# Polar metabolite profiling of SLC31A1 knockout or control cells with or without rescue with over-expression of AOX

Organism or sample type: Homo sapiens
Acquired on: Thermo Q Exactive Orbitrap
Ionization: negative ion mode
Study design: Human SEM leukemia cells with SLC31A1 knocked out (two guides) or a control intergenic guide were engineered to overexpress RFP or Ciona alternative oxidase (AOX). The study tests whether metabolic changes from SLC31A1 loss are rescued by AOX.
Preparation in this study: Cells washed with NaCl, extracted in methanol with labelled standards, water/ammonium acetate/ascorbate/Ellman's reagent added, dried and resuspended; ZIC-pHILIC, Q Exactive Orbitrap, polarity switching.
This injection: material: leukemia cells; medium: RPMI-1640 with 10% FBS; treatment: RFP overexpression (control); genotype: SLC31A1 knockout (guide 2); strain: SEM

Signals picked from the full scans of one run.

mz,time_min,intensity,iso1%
302.016,5.95,2.6e5,-
395.036,5.97,1.5e6,-
258.004,5.97,1.4e6,-
306.949,5.97,7.3e5,-
307.015,5.97,5.7e5,-
307.003,5.97,1.1e6,-
87.997,5.97,1.1e6,-
87.009,5.97,6.8e5,-
395.050,5.99,1.0e6,-
121.030,6.00,8.2e5,-
154.015,6.00,7.0e5,-
395.169,6.02,1.2e6,-
257.864,6.02,4.8e5,-
200.013,6.02,7.0e5,-
287.042,6.02,4.8e5,-
75.009,6.02,4.4e5,-
277.009,6.02,3.0e5,-
396.022,6.04,6.5e5,-
270.042,6.04,2.7e5,-
94.996,6.05,7.8e5,-
174.002,6.05,6.8e5,-
122.025,6.07,7.0e5,-
234.970,6.07,4.8e5,-
235.978,6.07,4.6e5,-
167.988,6.07,4.5e5,-
199.991,6.07,4.4e5,-
257.938,6.07,3.8e5,-
368.011,6.07,3.4e5,-
135.030,6.10,4.4e5,-
149.998,6.10,3.5e5,-
258.095,6.12,8.5e5,-
307.002,6.12,8.4e5,-
128.035,6.15,1.2e6,-
106.996,6.15,1.1e6,-
759.975,6.15,5.6e5,-
154.995,6.15,5.2e5,-
197.992,6.15,3.9e5,-
396.022,6.16,5.7e5,-
458.909,6.16,5.1e5,-
338.958,6.17,8.2e5,-
244.007,6.17,3.9e5,-
277.009,6.17,3.0e5,-
94.981,6.19,4.4e5,-
156.996,6.19,4.1e5,-
217.021,6.19,4.1e5,-
147.020,6.22,2.3e5,-
335.017,6.24,2.6e5,-
396.175,6.24,2.3e5,-
153.992,6.24,1.6e6,-
380.986,6.24,1.0e6,-
106.996,6.24,9.9e5,-
258.090,6.24,7.4e5,-
394.747,6.24,7.1e5,-
185.965,6.24,3.4e5,-
78.906,6.24,2.4e5,-
152.985,6.27,8.9e5,-
87.996,6.27,8.7e5,-
287.041,6.27,6.8e5,-
222.982,6.27,4.3e5,-
105.019,6.27,4.3e5,-
228.951,6.27,4.3e5,-
182.995,6.27,3.1e5,-
273.965,6.29,7.7e4,-
306.967,6.29,1.0e6,-
306.844,6.29,2.8e5,-
138.968,6.29,2.5e5,-
154.995,6.34,8.6e5,-
88.106,6.34,4.7e5,-
351.012,6.34,3.9e5,-
307.129,6.34,3.5e5,-
394.741,6.36,3.9e5,-
277.996,6.39,1.0e6,-
307.004,6.39,9.4e5,-
164.018,6.39,6.1e5,-
156.996,6.39,4.9e5,-
197.481,6.39,3.7e5,-
310.977,6.39,3.5e5,-
76.748,6.39,2.8e5,-
396.022,6.41,6.9e5,-
307.015,6.41,5.4e5,-
335.017,6.41,3.0e5,-
261.226,6.41,1.9e5,-
152.985,6.42,1.0e6,-
101.024,6.42,7.2e5,-
174.002,6.42,6.1e5,-
189.992,6.42,4.2e5,-
105.019,6.42,3.6e5,-
258.090,6.44,9.9e5,-
261.974,6.44,4.8e5,-
201.021,6.44,4.6e5,-
202.987,6.44,4.1e5,-
151.994,6.44,3.5e5,-
228.008,6.44,3.4e5,-
395.036,6.46,1.6e6,-
306.967,6.49,1.2e6,-
87.997,6.49,1.1e6,-
88.107,6.49,4.6e5,-
167.988,6.49,4.2e5,-
395.756,6.49,3.4e5,-
395.050,6.51,8.0e5,-
394.760,6.52,1.5e6,-
395.168,6.52,1.1e6,-
152.985,6.52,7.7e5,-
257.869,6.52,6.4e5,-
594.979,6.52,4.0e5,-
153.946,6.52,3.3e5,-
395.995,6.54,8.5e5,-
759.975,6.54,4.0e5,-
123.009,6.54,2.9e5,-
258.000,6.57,8.5e5,-
214.987,6.57,4.2e5,-
307.128,6.57,2.5e5,-
625.953,6.58,2.2e5,-
261.227,6.58,1.3e5,-
153.989,6.59,4.8e5,-
277.009,6.59,2.3e5,-
396.909,6.61,3.9e5,-
122.025,6.62,5.3e5,-
229.016,6.64,2.8e5,-
153.946,6.66,2.6e5,-
399.960,6.68,2.4e5,-
258.094,6.69,2.0e5,-
152.985,6.71,6.5e5,-
87.997,6.71,6.0e5,-
154.003,6.71,5.2e5,-
108.003,6.71,3.5e5,-
395.036,6.73,9.0e5,-
258.010,6.73,3.9e5,-
258.004,6.73,2.2e5,-
759.975,6.74,5.1e5,-
286.920,6.74,3.4e5,-
94.996,6.74,3.3e5,-
182.995,6.74,2.6e5,-
175.010,6.74,2.1e5,-
625.954,6.74,1.7e5,-
396.176,6.74,1.4e5,-
396.022,6.76,4.0e5,-
395.066,6.76,2.7e5,-
372.957,6.76,1.6e5,-
395.760,6.76,1.3e5,-
812.925,6.76,1.4e6,51
201.026,6.76,5.2e5,-
117.019,6.76,5.1e5,-
136.041,6.76,3.0e5,-
305.970,6.76,1.3e5,-
156.002,6.79,3.7e5,-
248.974,6.79,2.5e5,-
153.992,6.81,6.8e5,-
584.977,6.81,5.6e5,-
130.087,6.81,4.0e5,-
382.966,6.81,2.0e5,-
125.007,6.81,1.6e5,-
291.053,6.84,5.0e5,-
760.969,6.84,4.6e5,-
123.009,6.84,3.2e5,-
141.019,6.84,3.1e5,-
377.073,6.84,2.8e5,-
137.036,6.84,2.7e5,-
291.008,6.84,2.6e5,-
291.036,6.84,2.3e5,-
234.034,6.84,2.1e5,-
288.975,6.84,2.0e5,-
126.020,6.84,1.8e5,-
315.072,6.84,1.7e5,-
301.057,6.84,1.6e5,-
247.063,6.86,1.1e6,-
142.015,6.86,1.5e6,-
335.063,6.86,1.2e6,16
333.047,6.86,1.1e6,12
163.061,6.86,1.0e6,-
165.997,6.86,9.8e5,-
207.051,6.86,6.8e5,-
159.011,6.86,5.5e5,-
151.051,6.86,5.3e5,-
189.041,6.86,5.1e5,-
153.067,6.86,4.6e5,-
247.027,6.86,4.1e5,-
202.041,6.86,4.0e5,-
150.002,6.86,3.8e5,-
289.057,6.86,3.6e5,-
235.046,6.86,3.5e5,-
106.996,6.86,3.5e5,-
126.905,6.86,2.9e5,-
556.983,6.86,2.9e5,-
124.004,6.86,2.8e5,-
217.053,6.86,2.7e5,-
378.989,6.86,2.3e5,-
379.978,6.86,2.2e5,-
109.041,6.86,1.7e5,-
417.951,6.86,1.6e5,-
381.970,6.86,1.4e5,-
368.983,6.86,1.3e5,-
452.043,6.86,9.7e4,-
244.007,6.86,9.6e4,-
395.036,6.88,7.3e5,-
594.979,6.88,3.0e5,-
237.062,6.88,2.2e5,-
304.068,6.88,2.1e5,-
385.089,6.88,1.5e5,-
120.999,6.89,1.0e6,-
363.039,6.89,6.5e5,-
71.014,6.89,6.4e5,-
217.021,6.89,4.2e5,-
593.959,6.89,4.1e5,-
518.963,6.89,3.0e5,-
167.005,6.89,2.9e5,-
417.069,6.89,2.7e5,-
143.035,6.89,2.6e5,-
139.999,6.89,2.3e5,-
246.067,6.89,2.3e5,-
274.025,6.89,2.2e5,-
296.476,6.89,2.1e5,-
324.066,6.89,2.0e5,-
302.053,6.89,1.8e5,-
280.104,6.89,1.7e5,-
362.043,6.89,1.7e5,-
291.072,6.89,1.5e5,-
322.997,6.89,1.2e5,-
669.049,6.89,9.0e4,-
367.990,6.91,6.1e5,-
361.023,6.91,2.6e5,-
409.044,6.91,2.5e5,-
373.022,6.91,7.9e4,-
114.056,6.91,1.3e6,-
275.022,6.91,8.6e5,-
112.988,6.91,8.2e5,-
319.068,6.91,6.1e5,-
123.057,6.91,2.7e5,-
364.973,6.91,2.7e5,-
557.021,6.91,2.2e5,-
359.062,6.91,1.8e5,-
131.024,6.91,1.7e5,-
230.067,6.91,1.6e5,-
406.994,6.91,1.5e5,-
294.994,6.91,1.5e5,-
113.036,6.91,1.4e5,-
334.992,6.91,1.2e5,-
229.083,6.91,1.1e5,-
390.037,6.93,1.4e6,-
318.052,6.93,3.1e5,-
315.036,6.93,2.6e5,-
307.067,6.93,1.9e5,-
255.062,6.93,1.5e5,-
321.002,6.94,1.5e6,-
116.072,6.94,1.4e6,-
380.987,6.94,1.3e6,-
85.030,6.94,1.1e6,-
161.009,6.94,1.1e6,-
122.086,6.94,1.0e6,-
287.041,6.94,7.4e5,14
152.996,6.94,4.9e5,-
555.022,6.94,3.2e5,-
273.073,6.94,3.1e5,-
319.988,6.94,3.0e5,-
277.009,6.94,3.0e5,-
203.020,6.94,2.6e5,-
431.095,6.94,2.3e5,-
273.062,6.94,2.1e5,-
205.036,6.94,2.0e5,-
203.056,6.94,1.9e5,-
251.077,6.94,1.8e5,-
199.991,6.94,1.7e5,-
316.040,6.94,1.5e5,-
377.054,6.94,1.4e5,-
219.015,6.94,1.3e5,-
157.026,6.94,1.3e5,-
329.052,6.94,1.2e5,-
301.069,6.94,1.2e5,-
523.074,6.94,1.2e5,-
293.176,6.94,1.2e5,-
477.070,6.94,1.1e5,-
365.179,6.94,1.0e5,-
315.018,6.94,9.3e4,-
270.043,6.94,8.9e4,-
418.072,6.94,7.9e4,-
227.020,6.94,7.7e4,-
387.059,6.94,7.6e4,-
365.030,6.96,1.9e5,-
289.029,6.96,1.0e6,17
245.040,6.96,2.5e5,-
197.031,6.96,2.1e5,-
365.011,6.96,1.9e5,-
200.057,6.96,1.7e5,-
115.040,6.96,1.6e5,-
298.003,6.96,1.2e5,-
608.976,6.96,1.1e5,-
142.051,6.96,1.1e5,-
154.048,6.96,9.7e4,-
419.084,6.96,9.5e4,-
319.003,6.96,8.5e4,-
275.997,6.98,5.4e5,-
228.997,6.98,2.0e5,-
465.070,6.98,1.5e5,-
503.050,6.98,1.5e5,-
258.062,6.98,8.4e4,-
112.988,6.99,7.5e5,-
322.004,6.99,3.9e5,-
72.993,6.99,2.6e5,-
173.029,6.99,2.5e5,-
405.069,6.99,1.9e5,-
151.026,6.99,1.8e5,-
320.063,6.99,1.8e5,-
349.078,6.99,1.7e5,-
125.002,6.99,1.5e5,-
303.072,6.99,1.3e5,-
232.007,6.99,1.1e5,-
121.040,6.99,1.1e5,-
556.026,6.99,9.6e4,-
313.105,6.99,8.9e4,-
413.084,6.99,8.1e4,-
495.063,7.00,1.4e5,-
463.083,7.00,1.0e5,-
111.009,7.01,1.5e6,7
130.023,7.01,7.7e5,-
231.051,7.01,6.7e5,-
71.014,7.01,5.7e5,-
165.067,7.01,4.8e5,-
123.015,7.01,1.7e5,-
176.028,7.01,1.5e5,-
423.059,7.01,1.1e5,-
375.057,7.01,1.1e5,-
322.981,7.01,1.1e5,-
157.051,7.01,7.5e4,-
270.102,7.01,7.4e4,-
278.013,7.03,2.4e5,-
431.065,7.03,9.1e4,-
573.093,7.03,8.7e4,-
177.041,7.03,1.1e6,-
265.057,7.03,1.0e6,-
230.011,7.03,8.4e5,-
275.041,7.03,7.8e5,-
217.036,7.03,7.3e5,-
351.012,7.03,6.4e5,-
113.024,7.03,5.6e5,-
215.020,7.03,5.3e5,-
460.079,7.03,4.8e5,-
116.035,7.03,4.0e5,-
245.031,7.03,3.7e5,-
317.052,7.03,2.3e5,-
125.007,7.03,2.0e5,-
146.025,7.03,1.8e5,-
433.080,7.03,1.8e5,-
213.041,7.03,1.6e5,-
201.088,7.03,1.5e5,-
353.037,7.03,1.5e5,-
182.046,7.03,1.2e5,-
161.046,7.03,1.1e5,-
129.024,7.03,1.1e5,-
256.046,7.03,1.1e5,-
439.074,7.03,9.5e4,-
782.951,7.03,9.4e4,-
254.016,7.03,8.3e4,-
283.046,7.03,7.4e4,-
397.042,7.05,3.2e5,29
303.036,7.06,1.6e6,-
305.052,7.06,6.9e5,-
241.021,7.06,3.8e5,-
275.004,7.06,3.6e5,-
169.014,7.06,3.4e5,-
137.025,7.06,2.1e5,-
161.036,7.06,1.7e5,-
389.091,7.06,1.6e5,-
122.007,7.06,1.5e5,-
129.056,7.06,1.1e5,-
285.025,7.06,1.1e5,-
535.111,7.06,9.9e4,-
345.065,7.06,8.6e4,-
197.046,7.06,8.5e4,-
405.028,7.08,1.0e5,-
83.014,7.08,3.6e5,-
171.139,7.08,1.3e5,-
197.996,7.08,1.3e5,-
485.078,7.08,1.2e5,-
266.060,7.08,1.1e5,-
233.067,7.08,9.6e4,-
250.066,7.08,8.0e4,-
141.020,7.11,7.8e5,-
120.070,7.11,6.6e5,-
183.030,7.11,3.5e5,-
242.029,7.11,3.1e5,-
369.003,7.11,2.5e5,-
271.046,7.11,2.3e5,-
144.030,7.11,1.8e5,-
140.035,7.11,1.6e5,-
225.041,7.11,1.3e5,-
151.994,7.11,1.2e5,-
244.055,7.11,1.1e5,-
143.072,7.11,9.5e4,-
371.063,7.11,8.4e4,-
97.029,7.11,8.4e4,-
586.994,7.13,1.1e6,23
275.980,7.13,1.1e6,-
273.977,7.13,9.8e5,-
110.991,7.13,8.4e5,-
303.975,7.13,6.7e5,-
113.024,7.13,6.6e5,-
276.988,7.13,6.1e5,-
151.061,7.13,5.7e5,-
287.058,7.13,5.2e5,19
304.037,7.13,4.4e5,-
